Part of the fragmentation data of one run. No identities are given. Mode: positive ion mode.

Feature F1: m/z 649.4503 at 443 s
Mass         intensity
=========================
649.449      1.000
354.075      0.015

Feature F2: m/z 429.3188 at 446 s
Mass         intensity
=========================
429.319      1.000
312.298      0.034
311.294      0.167

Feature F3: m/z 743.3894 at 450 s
Mass         intensity
=========================
743.384      1.000
227.200      0.066

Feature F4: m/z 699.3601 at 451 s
Mass         intensity
=========================
699.358      1.000
326.276      0.039
307.258      0.025

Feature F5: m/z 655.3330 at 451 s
Mass         intensity
=========================
655.334      1.000
325.272      0.023
163.144      0.014

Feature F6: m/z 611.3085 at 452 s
Mass         intensity
=========================
611.307      1.000
607.889      0.030
354.070      0.014
228.202      0.013
227.204      0.034

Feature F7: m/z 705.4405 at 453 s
Mass         intensity
=========================
705.440      1.000
703.436      0.027
644.012      0.036

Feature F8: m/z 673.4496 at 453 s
Mass         intensity
=========================
673.453      1.000

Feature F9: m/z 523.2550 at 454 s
Mass         intensity
=========================
523.255      1.000
164.919      0.012

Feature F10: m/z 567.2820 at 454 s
Mass         intensity
=========================
567.282      1.000
564.365      0.133
563.861      0.100
227.198      0.048

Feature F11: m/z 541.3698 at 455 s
Mass         intensity
=========================
541.372      1.000
228.204      0.040
227.198      0.057
89.059       0.027
71.085       0.030

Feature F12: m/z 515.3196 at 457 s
Mass         intensity
=========================
515.321      1.000
315.143      0.023

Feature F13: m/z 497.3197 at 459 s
Mass         intensity
=========================
497.319      1.000

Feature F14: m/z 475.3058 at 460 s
Mass         intensity
=========================
475.307      1.000
473.291      0.045
472.817      0.029
472.296      0.035
377.217      0.032
333.185      0.030
147.100      0.042
132.985      0.029

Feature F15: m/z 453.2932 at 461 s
Mass         intensity
=========================
453.293      1.000
451.784      0.023
451.305      0.046
450.279      0.052
147.102      0.025
103.075      0.090
89.059       0.028

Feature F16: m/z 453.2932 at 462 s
Mass         intensity
=========================
453.293      1.000
451.299      0.076

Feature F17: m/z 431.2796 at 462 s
Mass         intensity
=========================
431.280      1.000
429.272      0.073
428.266      0.091
312.295      0.051
311.293      0.077
138.992      0.073
129.068      0.047

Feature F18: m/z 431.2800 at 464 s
Mass         intensity
=========================
431.282      1.000
373.237      0.148
311.293      0.180
103.076      0.104

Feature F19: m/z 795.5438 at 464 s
Mass         intensity
=========================
795.545      1.000

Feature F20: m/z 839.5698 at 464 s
Mass         intensity
=========================
839.572      1.000

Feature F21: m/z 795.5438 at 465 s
Mass         intensity
=========================
795.546      1.000

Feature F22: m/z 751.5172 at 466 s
Mass         intensity
=========================
751.518      1.000

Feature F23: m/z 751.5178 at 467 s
Mass         intensity
=========================
751.519      1.000

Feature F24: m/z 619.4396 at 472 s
Mass         intensity
=========================
619.440      1.000
558.018      0.066
541.007      0.014
540.006      0.191
477.990      0.070
475.995      0.037
457.985      0.012
455.987      0.033
415.973      0.022
413.978      0.024
393.971      0.036
351.962      0.016
331.954      0.020
289.944      0.010

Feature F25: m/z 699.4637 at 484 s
Mass         intensity
=========================
699.466      1.000
697.450      0.033
307.267      0.038
304.265      0.059

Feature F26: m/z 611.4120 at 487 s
Mass         intensity
=========================
611.414      1.000
609.391      0.042

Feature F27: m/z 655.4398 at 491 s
Mass         intensity
=========================
655.438      1.000
653.456      0.101
323.188      0.050
267.122      0.137

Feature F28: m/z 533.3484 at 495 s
Mass         intensity
=========================
533.346      1.000
103.076      0.075
80.947       0.078

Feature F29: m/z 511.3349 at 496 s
Mass         intensity
=========================
511.335      1.000
283.263      0.095
256.262      0.108
103.073      0.034
80.948       0.050

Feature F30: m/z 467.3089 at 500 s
Mass         intensity
=========================
467.309      1.000
103.076      0.081

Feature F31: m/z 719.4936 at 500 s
Mass         intensity
=========================
719.492      1.000

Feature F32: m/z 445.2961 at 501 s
Mass         intensity
=========================
445.294      1.000
443.337      0.086

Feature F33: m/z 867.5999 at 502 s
Mass         intensity
=========================
867.601      1.000
140.070      0.007

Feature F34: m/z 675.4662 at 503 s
Mass         intensity
=========================
675.467      1.000
673.940      0.025
672.934      0.076
672.435      0.077
644.378      0.021
643.376      0.051
256.821      0.021
140.072      0.028

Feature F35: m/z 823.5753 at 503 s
Mass         intensity
=========================
823.576      1.000

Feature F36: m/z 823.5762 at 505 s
Mass         intensity
=========================
823.578      1.000
533.122      0.047
309.281      0.113

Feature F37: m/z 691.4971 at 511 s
Mass         intensity
=========================
691.497      1.000
227.200      0.032
143.106      0.023

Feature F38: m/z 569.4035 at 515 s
Mass         intensity
=========================
569.404      1.000
567.386      0.025
312.327      0.034
311.294      0.029
284.299      0.043
283.264      0.050

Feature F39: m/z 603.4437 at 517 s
Mass         intensity
=========================
603.446      1.000
601.435      0.060
309.281      0.204
227.199      0.090

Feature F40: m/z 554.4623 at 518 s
Mass         intensity
=========================
552.626      0.578
551.637      1.000
299.066      0.348
280.946      0.348
103.076      0.451

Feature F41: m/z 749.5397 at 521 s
Mass         intensity
=========================
749.540      1.000
747.479      0.027
437.197      0.031
227.207      0.045
225.182      0.029
140.068      0.032

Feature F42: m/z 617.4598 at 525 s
Mass         intensity
=========================
617.459      1.000
558.017      0.167
540.006      0.496
477.990      0.183
475.993      0.111
455.989      0.089
415.973      0.053
413.975      0.073
395.966      0.025
393.971      0.090
351.960      0.041
331.954      0.059
289.944      0.031
287.949      0.025

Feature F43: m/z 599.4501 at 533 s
Mass         intensity
=========================
599.448      1.000
597.433      0.064
596.389      0.015
342.770      0.015
184.890      0.023
140.069      0.018

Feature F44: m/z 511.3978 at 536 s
Mass         intensity
=========================
511.399      1.000
311.292      0.035
285.273      0.031
284.812      0.030
283.264      0.177
257.267      0.048
256.263      0.210
102.089      0.029

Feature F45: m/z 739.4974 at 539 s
Mass         intensity
=========================
739.498      1.000
737.496      0.031
184.890      0.050

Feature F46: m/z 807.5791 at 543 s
Mass         intensity
=========================
807.581      1.000
284.820      0.044

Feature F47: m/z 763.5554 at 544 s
Mass         intensity
=========================
763.555      1.000
198.863      0.006

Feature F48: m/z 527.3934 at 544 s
Mass         intensity
=========================
527.393      1.000
190.900      0.050
184.888      0.165

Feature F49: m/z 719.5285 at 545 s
Mass         intensity
=========================
719.529      1.000
284.815      0.007

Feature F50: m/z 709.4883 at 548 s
Mass         intensity
=========================
709.488      1.000
707.470      0.047
184.886      0.024

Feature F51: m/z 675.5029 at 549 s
Mass         intensity
=========================
675.502      1.000
162.907      0.006

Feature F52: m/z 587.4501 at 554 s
Mass         intensity
=========================
587.451      1.000
585.052      0.026
559.024      0.024
558.013      0.124
284.814      0.038
184.886      0.034
162.906      0.027

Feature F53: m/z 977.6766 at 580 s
Mass         intensity
=========================
977.675      1.000
284.818      0.034
227.196      0.020
140.069      0.030

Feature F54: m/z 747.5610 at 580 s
Mass         intensity
=========================
747.561      1.000
441.303      0.023
413.260      0.024
284.808      0.051

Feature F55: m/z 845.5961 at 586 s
Mass         intensity
=========================
845.597      1.000
228.205      0.006
227.200      0.014

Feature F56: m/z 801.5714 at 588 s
Mass         intensity
=========================
801.571      1.000
227.201      0.013

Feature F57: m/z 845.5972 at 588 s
Mass         intensity
=========================
845.596      1.000
342.770      0.023
284.812      0.030
228.204      0.014
140.068      0.032

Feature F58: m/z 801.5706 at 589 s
Mass         intensity
=========================
801.571      1.000
227.200      0.010

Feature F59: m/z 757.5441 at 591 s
Mass         intensity
=========================
757.545      1.000

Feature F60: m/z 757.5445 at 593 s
Mass         intensity
=========================
757.544      1.000
227.200      0.005

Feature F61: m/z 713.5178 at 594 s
Mass         intensity
=========================
713.518      1.000

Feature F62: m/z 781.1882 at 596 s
Mass         intensity
=========================
781.188      1.000
361.030      0.030
359.028      0.026
357.071      0.058
356.070      0.045
355.070      0.064
342.774      0.037
287.005      0.032
285.812      0.020
281.051      0.027
223.065      0.047
190.904      0.021
149.042      0.020
73.046       0.020

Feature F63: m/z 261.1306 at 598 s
Mass         intensity
=========================
261.131      1.000
202.870      0.039
189.094      0.044

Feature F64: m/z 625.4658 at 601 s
Mass         intensity
=========================
625.466      1.000
623.032      0.196
622.029      0.705
558.017      0.036
541.010      0.022
540.006      0.110
477.990      0.046
455.988      0.022
393.972      0.022

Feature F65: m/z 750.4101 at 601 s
Mass         intensity
=========================
713.377      0.040
712.382      0.201
711.381      0.581
710.384      0.448
709.381      1.000
190.900      0.036

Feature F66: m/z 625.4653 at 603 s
Mass         intensity
=========================
625.465      0.145
623.031      0.263
622.029      1.000
558.019      0.050
541.008      0.033
540.006      0.139
477.989      0.058
475.995      0.038
455.988      0.036
393.971      0.036

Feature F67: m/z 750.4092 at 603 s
Mass         intensity
=========================
712.382      0.170
711.380      0.580
710.383      0.481
709.381      1.000

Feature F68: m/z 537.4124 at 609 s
Mass         intensity
=========================
537.413      1.000
408.790      0.050
371.161      0.034
318.793      0.052
311.294      0.175
299.308      0.028
284.297      0.132
283.264      0.077
282.280      0.141
281.308      0.028
274.276      0.040
256.262      0.229
88.078       0.034
80.950       0.029

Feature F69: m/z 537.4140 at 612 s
Mass         intensity
=========================
408.788      0.109
381.798      0.108
336.802      0.127
318.792      0.196
311.293      1.000
299.304      0.115
284.294      0.708
283.263      0.406
282.280      0.452
281.300      0.168
274.275      0.125
257.263      0.103
256.261      0.863
184.891      0.120

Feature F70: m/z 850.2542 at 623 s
Mass         intensity
=========================
445.124      0.092
430.088      0.112
429.090      0.210
371.102      0.282
359.029      0.189
357.066      0.164
356.074      0.253
355.071      1.000
341.020      0.187
300.066      0.108
299.060      0.244
281.052      0.197
267.000      0.100
223.062      0.155

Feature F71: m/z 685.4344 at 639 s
Mass         intensity
=========================
685.436      1.000
173.080      0.021

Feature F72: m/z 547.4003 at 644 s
Mass         intensity
=========================
545.393      0.504
494.004      0.162
306.141      0.400
305.140      1.000
193.012      0.615
184.890      0.192
158.962      0.280
80.948       0.201

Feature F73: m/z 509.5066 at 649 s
Mass         intensity
=========================
310.312      0.133
300.311      0.070
299.303      0.083
283.267      0.207
282.282      0.647
281.291      0.102
271.274      0.239
256.264      0.143
255.251      0.099
254.248      1.000
226.216      0.147
225.228      0.054
184.891      0.077
80.948       0.085

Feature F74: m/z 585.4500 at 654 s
Mass         intensity
=========================
585.447      1.000
558.018      0.021
530.384      0.018
529.392      0.066
216.921      0.015
206.893      0.016
198.860      0.014
196.865      0.016
158.963      0.029
90.977       0.020
80.948       0.026

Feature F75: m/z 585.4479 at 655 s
Mass         intensity
=========================
585.448      1.000
558.025      0.052
530.384      0.031
529.395      0.036
299.119      0.033
216.922      0.027
205.044      0.026
184.894      0.026
158.964      0.054
90.976       0.053
80.950       0.043

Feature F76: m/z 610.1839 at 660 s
Mass         intensity
=========================
418.998      0.143
415.036      0.169
357.069      0.272
356.069      0.502
355.069      1.000
299.063      0.310
286.008      0.131
285.010      0.463
281.051      0.203
266.997      0.291
239.095      0.385
221.085      0.176
149.042      0.211
147.066      0.182

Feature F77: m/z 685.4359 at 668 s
Mass         intensity
=========================
685.435      1.000

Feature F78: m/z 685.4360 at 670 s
Mass         intensity
=========================
685.436      1.000

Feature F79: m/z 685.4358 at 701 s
Mass         intensity
=========================
685.435      1.000
619.539      0.008
383.008      0.009
226.950      0.023
216.921      0.017
158.963      0.028
140.068      0.010
90.975       0.009
80.949       0.007

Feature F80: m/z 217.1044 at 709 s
Mass         intensity
=========================
217.104      1.000
133.930      0.070
80.948       0.131
64.978       0.048

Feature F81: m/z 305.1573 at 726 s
Mass         intensity
=========================
305.158      1.000
303.302      0.086
303.145      0.057
167.995      0.294
83.085       0.055
80.947       0.086

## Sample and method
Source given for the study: Marine Sediment
Instrument: impact
Study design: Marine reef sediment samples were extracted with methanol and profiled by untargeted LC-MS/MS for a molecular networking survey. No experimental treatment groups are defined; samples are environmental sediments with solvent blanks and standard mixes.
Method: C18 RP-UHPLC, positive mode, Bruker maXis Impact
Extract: 50% methanol
Material: marine reef sediment
Data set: SEED Sediment Samples Dec 2018
Tags: Marine Sediment, Reef, Soil
